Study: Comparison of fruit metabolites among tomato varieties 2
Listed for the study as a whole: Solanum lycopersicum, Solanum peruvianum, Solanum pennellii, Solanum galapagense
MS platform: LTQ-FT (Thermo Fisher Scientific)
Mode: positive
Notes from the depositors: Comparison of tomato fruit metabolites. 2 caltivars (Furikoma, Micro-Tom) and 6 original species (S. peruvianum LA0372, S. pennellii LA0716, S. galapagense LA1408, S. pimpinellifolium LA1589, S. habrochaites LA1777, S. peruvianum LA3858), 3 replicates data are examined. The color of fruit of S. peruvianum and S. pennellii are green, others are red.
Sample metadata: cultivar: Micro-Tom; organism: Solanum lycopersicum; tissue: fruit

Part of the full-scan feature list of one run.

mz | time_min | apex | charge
951.397 | 6.57 | 1.9e4 | -
161.092 | 6.60 | 6.0e4 | -
1008.290 | 6.60 | 5.5e4 | -
204.087 | 6.60 | 4.2e4 | -
981.473 | 6.60 | 2.6e4 | 2
353.072 | 6.60 | 1.8e4 | -
1019.294 | 6.66 | 3.2e4 | -
593.183 | 6.69 | 6.8e4 | -
610.218 | 6.69 | 2.6e4 | -
263.087 | 6.69 | 1.3e4 | -
236.184 | 6.71 | 3.0e4 | -
611.287 | 6.71 | 1.9e4 | -
380.027 | 6.71 | 1.6e4 | -
234.097 | 6.71 | 1.5e4 | -
381.035 | 6.74 | 1.3e4 | -
249.206 | 6.77 | 5.1e4 | -
294.264 | 6.77 | 2.5e4 | -
198.185 | 6.77 | 1.6e4 | -
324.207 | 6.77 | 1.4e4 | -
295.102 | 6.77 | 1.3e4 | -
811.417 | 6.80 | 5.9e4 | -
263.016 | 6.80 | 1.3e4 | -
571.226 | 6.83 | 3.8e4 | -
376.042 | 6.83 | 2.2e4 | -
469.354 | 6.83 | 1.4e4 | -
266.233 | 6.83 | 1.3e4 | -
309.998 | 6.83 | 1.1e4 | -
384.150 | 6.83 | 1.1e4 | -
425.176 | 6.86 | 4.2e4 | -
1027.382 | 6.86 | 3.9e4 | 1
810.397 | 6.86 | 2.8e4 | -
609.190 | 6.86 | 2.5e4 | -
195.088 | 6.86 | 1.6e4 | -
540.612 | 6.86 | 1.6e4 | -
236.184 | 6.89 | 2.5e4 | -
378.026 | 6.92 | 1.4e4 | -
258.108 | 6.95 | 4.8e4 | -
349.068 | 6.97 | 4.7e4 | -
325.112 | 7.08 | 1.5e4 | -
381.034 | 7.08 | 1.4e4 | -
309.997 | 7.11 | 1.4e4 | -
321.092 | 7.16 | 1.6e4 | -
378.029 | 7.22 | 1.5e4 | -
376.028 | 7.25 | 1.2e4 | -
249.206 | 7.31 | 5.1e4 | 1
609.299 | 7.31 | 9.2e3 | -
610.322 | 7.31 | 6.3e3 | -
340.123 | 7.33 | 7.6e3 | -
610.259 | 7.36 | 8.0e3 | -
197.096 | 7.36 | 7.9e3 | -
294.263 | 7.39 | 2.3e4 | -
1102.663 | 7.39 | 7.8e3 | -
150.058 | 7.42 | 3.0e4 | -
377.041 | 7.44 | 4.4e4 | -
810.372 | 7.52 | 2.0e4 | -
378.029 | 7.52 | 1.6e4 | -
198.185 | 7.52 | 1.5e4 | -
1118.716 | 7.52 | 1.3e4 | -
249.206 | 7.55 | 4.4e4 | -
191.085 | 7.55 | 3.4e4 | -
398.256 | 7.55 | 1.9e4 | -
236.184 | 7.58 | 3.0e4 | -
810.873 | 7.60 | 1.3e4 | -
1101.659 | 7.60 | 1.1e4 | -
266.232 | 7.63 | 2.4e4 | -
377.041 | 7.68 | 4.9e4 | -
818.409 | 7.68 | 1.6e4 | -
381.035 | 7.68 | 1.5e4 | -
197.096 | 7.68 | 9.5e3 | -
339.155 | 7.68 | 6.8e3 | -
607.264 | 7.71 | 6.9e3 | -
224.186 | 7.71 | 6.7e3 | -
150.058 | 7.74 | 5.1e4 | -
409.018 | 7.74 | 2.3e4 | -
342.085 | 7.74 | 1.6e4 | -
811.917 | 7.76 | 2.3e4 | -
379.038 | 7.79 | 4.9e4 | -
230.990 | 7.79 | 4.3e4 | -
810.398 | 7.79 | 2.8e4 | -
378.038 | 7.79 | 2.3e4 | -
198.185 | 7.79 | 1.9e4 | -
266.232 | 7.79 | 1.8e4 | -
810.432 | 7.79 | 9.9e3 | -
1102.664 | 7.79 | 8.3e3 | -
423.017 | 7.82 | 3.0e4 | -
115.087 | 7.82 | 5.6e3 | -
218.066 | 7.82 | 4.6e3 | -
234.061 | 7.84 | 3.0e4 | -
197.096 | 7.84 | 8.2e3 | -
210.061 | 7.87 | 4.5e4 | -
236.184 | 7.90 | 2.9e4 | -
402.087 | 7.90 | 2.4e4 | -
382.029 | 7.90 | 1.1e4 | -
249.206 | 7.93 | 4.3e4 | -
193.034 | 7.93 | 2.1e4 | -
342.085 | 7.93 | 1.9e4 | -
207.159 | 7.93 | 1.3e4 | -
385.061 | 7.95 | 3.0e4 | -
906.909 | 7.95 | 5.8e3 | -
234.061 | 7.98 | 6.8e4 | -
